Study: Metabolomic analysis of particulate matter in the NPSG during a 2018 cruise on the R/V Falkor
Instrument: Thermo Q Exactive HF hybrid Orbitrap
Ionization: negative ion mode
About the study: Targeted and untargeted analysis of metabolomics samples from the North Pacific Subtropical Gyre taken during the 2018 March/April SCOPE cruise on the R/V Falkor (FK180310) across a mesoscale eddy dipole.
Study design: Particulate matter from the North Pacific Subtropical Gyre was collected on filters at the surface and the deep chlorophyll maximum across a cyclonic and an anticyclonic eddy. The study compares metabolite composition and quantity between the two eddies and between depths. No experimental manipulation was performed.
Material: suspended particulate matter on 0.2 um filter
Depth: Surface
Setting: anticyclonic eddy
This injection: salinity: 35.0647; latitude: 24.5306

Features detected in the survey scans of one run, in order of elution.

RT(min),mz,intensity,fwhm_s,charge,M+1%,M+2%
19.96,138.030,2.6e5,4,-,-,-
19.96,98.035,1.2e5,14,-,-,-
19.96,135.019,1.0e5,10,-,-,-
19.98,157.015,1.5e5,69,-,-,-
19.99,173.977,1.6e5,6,-,-,-
20.01,248.922,1.3e5,52,-,-,-
20.01,310.904,1.2e5,15,-,-,-
20.01,265.910,1.1e5,21,-,-,-
20.01,204.089,1.1e5,8,-,-,-
20.01,239.923,1.1e5,11,-,-,-
20.01,110.024,9.5e4,12,-,-,-
20.02,96.056,1.5e5,36,-,-,-
20.02,108.056,1.4e5,35,-,-,-
20.02,89.023,1.4e5,41,-,-,-
20.02,259.119,8.1e4,11,-,-,-
20.04,60.967,1.8e5,9,-,-,-
20.04,304.921,1.0e5,8,-,-,-
20.05,61.027,2.7e5,77,-,-,-
20.05,135.066,9.7e4,7,-,-,-
20.07,61.005,1.8e5,16,-,-,-
20.07,60.974,1.6e5,7,-,-,-
20.07,67.029,1.4e5,32,-,-,-
20.07,95.979,9.7e4,13,-,-,-
20.07,191.093,9.6e4,7,-,-,-
20.07,188.939,9.3e4,9,-,-,-
20.07,108.038,8.2e4,13,-,-,-
20.08,188.954,1.1e5,21,-,-,-
20.10,135.030,1.1e5,25,-,-,-
20.10,198.956,1.1e5,20,-,-,-
20.10,158.046,1.0e5,24,-,-,-
20.13,61.017,4.7e5,9,-,-,-
20.13,256.911,1.2e5,18,-,-,-
20.13,128.034,1.1e5,15,-,-,-
20.15,94.004,1.5e5,9,-,-,-
20.15,72.992,1.1e5,14,-,-,-
20.16,60.869,5.5e5,10,-,-,-
20.16,121.028,1.5e5,11,-,-,-
20.16,87.019,1.3e5,13,-,-,-
20.16,135.970,1.3e5,58,-,-,-
20.16,85.028,1.0e5,22,-,-,-
20.18,238.949,2.0e5,69,-,-,-
20.22,173.977,8.7e4,15,-,-,-
20.24,227.298,1.8e5,8,-,-,-
20.25,61.009,1.8e5,28,-,-,-
20.25,60.974,1.4e5,20,-,-,-
20.25,228.932,1.1e5,28,-,-,-
20.27,61.003,1.8e5,7,-,-,-
20.27,60.974,1.6e5,34,-,-,-
20.29,116.927,9.7e4,22,-,-,-
20.30,117.018,9.6e4,21,-,-,-
20.32,256.911,1.4e5,16,-,-,-
20.32,257.921,1.2e5,10,-,-,-
20.32,105.959,1.0e5,20,-,-,-
20.32,116.958,9.9e4,7,-,-,-
20.33,124.050,4.5e5,4,-,-,-
20.33,94.004,4.1e5,6,-,-,-
20.33,164.046,2.7e5,24,-,-,-
20.33,114.019,2.4e5,48,-,-,-
20.33,127.050,2.0e5,28,-,-,-
20.33,137.046,1.9e5,15,-,-,-
20.33,98.035,1.6e5,13,-,-,-
20.33,120.019,1.6e5,49,-,-,-
20.33,157.015,1.4e5,14,-,-,-
20.33,199.062,9.9e4,11,-,-,-
20.35,157.051,5.1e5,21,-,-,-
20.35,171.067,4.7e5,19,-,-,-
20.35,110.035,4.7e5,15,-,-,-
20.35,93.008,4.0e5,14,-,-,-
20.35,147.067,3.4e5,19,-,-,-
20.35,111.019,3.2e5,16,-,-,-
20.35,69.008,3.1e5,37,-,-,-
20.35,119.024,3.0e5,19,-,-,-
20.35,96.008,2.8e5,6,-,-,-
20.35,172.062,2.6e5,6,-,-,-
20.35,216.089,2.3e5,10,-,-,-
20.35,185.082,1.7e5,53,-,-,-
20.35,151.062,1.2e5,7,-,-,-
20.35,151.050,1.2e5,27,-,-,-
20.35,174.078,1.2e5,10,-,-,-
20.35,268.918,1.0e5,6,-,-,-
20.35,171.139,7.5e4,6,-,-,-
20.36,184.062,1.5e5,16,-,-,-
20.36,161.082,1.2e5,30,-,-,-
20.36,72.008,1.2e5,24,-,-,-
20.36,147.030,8.1e4,6,-,-,-
20.38,139.050,1.7e5,26,-,-,-
20.39,177.077,3.6e5,19,-,-,-
20.39,111.055,3.3e5,18,-,-,-
20.39,110.043,2.3e5,7,-,-,-
20.39,179.057,1.8e5,19,-,-,-
20.39,135.030,1.4e5,11,-,-,-
20.39,160.062,1.4e5,16,-,-,-
20.39,84.008,1.4e5,23,-,-,-
20.39,182.056,1.0e5,10,-,-,-
20.41,143.070,1.2e5,7,-,-,-
20.41,215.093,1.2e5,32,-,-,-
20.41,87.019,1.0e5,22,-,-,-
20.44,108.019,5.8e5,13,-,-,-
20.44,60.870,5.6e5,12,-,-,-
20.44,84.019,2.2e5,11,-,-,-
20.44,84.027,1.2e5,7,-,-,-
20.46,90.009,3.2e5,18,-,-,-
20.46,156.056,1.2e5,9,-,-,-
20.46,176.082,8.1e4,12,-,-,-
20.46,188.954,7.5e4,6,-,-,-
20.47,115.075,3.4e5,43,-,-,-
20.47,210.078,1.2e5,13,-,-,-
20.47,149.035,1.2e5,12,-,-,-
20.47,135.019,1.0e5,12,-,-,-
20.47,204.089,7.8e4,15,-,-,-
20.49,60.956,2.5e5,34,-,-,-
20.49,113.034,2.4e5,20,-,-,-
20.49,259.920,1.8e5,8,-,-,-
20.50,133.051,5.4e5,18,-,-,-
20.50,189.078,3.4e5,19,-,-,-
20.50,138.066,2.9e5,14,-,-,-
20.50,140.046,2.7e5,51,-,-,-
20.50,133.040,2.7e5,18,-,-,-
20.50,150.030,2.2e5,27,-,-,-
20.50,178.061,1.8e5,19,-,-,-
20.50,119.060,1.7e5,9,-,-,-
20.50,191.057,1.6e5,22,-,-,-
20.50,147.030,1.5e5,7,-,-,-
20.50,176.046,1.5e5,18,-,-,-
20.50,158.035,1.4e5,20,-,-,-
20.50,200.057,1.3e5,19,-,-,-
20.50,92.032,1.2e5,7,-,-,-
20.50,129.091,1.1e5,17,-,-,-
20.52,173.046,2.9e5,19,-,-,-
20.52,190.073,2.7e5,17,-,-,-
20.52,345.888,2.1e5,6,-,-,-
20.52,201.077,1.8e5,10,-,-,-
20.52,110.024,1.4e5,25,-,-,-
20.52,158.046,1.3e5,19,-,-,-
20.53,292.906,2.0e5,6,-,-,-
20.53,365.884,1.2e5,14,-,-,-
20.55,60.869,5.3e5,10,-,-,-
20.55,101.023,1.5e5,28,-,-,-
20.55,128.034,1.0e5,17,-,-,-
20.55,398.869,9.9e4,7,-,-,-
20.56,135.944,1.2e5,16,-,-,-
20.58,101.060,1.7e5,27,-,-,-
20.59,159.067,4.7e5,22,-,-,-
20.59,149.046,3.8e5,6,-,-,-
20.59,96.056,2.0e5,19,-,-,-
20.59,108.056,1.6e5,5,-,-,-
20.59,164.082,1.3e5,53,-,-,-
20.59,107.037,1.2e5,18,-,-,-
20.61,590.802,1.9e5,6,-,-,-
20.62,339.904,1.2e5,9,-,-,-
20.62,289.130,1.1e5,6,-,-,-
20.64,89.023,1.5e5,14,-,-,-
20.64,118.941,1.0e5,14,-,-,-
20.65,116.933,1.7e5,33,-,-,-
20.65,99.044,1.4e5,64,-,-,-
20.67,182.955,4.6e5,25,-,-,-
20.67,104.024,8.6e4,9,-,-,-
20.69,74.961,2.4e5,39,-,-,-
20.69,206.937,1.8e5,27,-,-,-
20.70,61.009,1.7e5,25,-,-,-
20.70,304.921,1.1e5,38,-,-,-
20.72,60.957,3.0e5,28,-,-,-
20.72,76.958,1.1e5,5,-,-,-
20.73,60.869,5.3e5,7,-,-,-
20.73,61.036,2.4e5,63,-,-,-
20.75,227.297,2.1e5,22,-,-,-
20.76,144.056,3.3e5,23,-,-,-
20.76,190.073,2.9e5,16,-,-,-
20.76,313.903,2.8e5,15,-,-,-
20.76,198.078,2.8e5,7,-,-,-
20.76,123.019,2.7e5,20,-,-,-
20.76,150.030,2.2e5,12,-,-,-
20.76,288.920,2.2e5,18,-,-,-
20.76,216.089,2.1e5,13,-,-,-
20.76,94.029,2.1e5,12,-,-,-
20.76,134.071,1.6e5,15,-,-,-
20.76,431.855,1.6e5,14,-,-,-
20.76,96.911,1.6e5,10,-,-,-
20.76,484.836,1.5e5,17,-,-,-
20.78,344.878,5.5e5,8,-,-,-
20.78,180.925,4.4e5,45,-,-,-
20.78,248.927,4.1e5,33,-,-,-
20.78,181.958,3.8e5,26,-,-,-
20.78,251.919,1.7e5,25,-,-,-
20.78,350.870,1.3e5,10,-,-,-
20.78,140.933,1.3e5,13,-,-,-
20.79,443.354,2.5e5,10,-,-,-
20.79,114.985,2.1e5,30,-,-,-
20.79,100.039,1.5e5,46,-,-,-
20.79,127.050,1.4e5,19,-,-,-
20.81,398.870,2.3e5,13,-,-,-
20.81,191.057,1.5e5,7,-,-,-
20.81,220.950,1.3e5,17,-,-,-
20.81,112.039,1.2e5,6,-,-,-
20.82,345.888,1.7e5,12,-,-,-
20.82,60.974,1.6e5,28,-,-,-
20.82,116.933,1.2e5,7,-,-,-
20.84,246.898,4.6e5,45,-,-,-
20.84,258.909,2.4e5,11,-,-,-
20.84,60.979,1.7e5,11,-,-,-
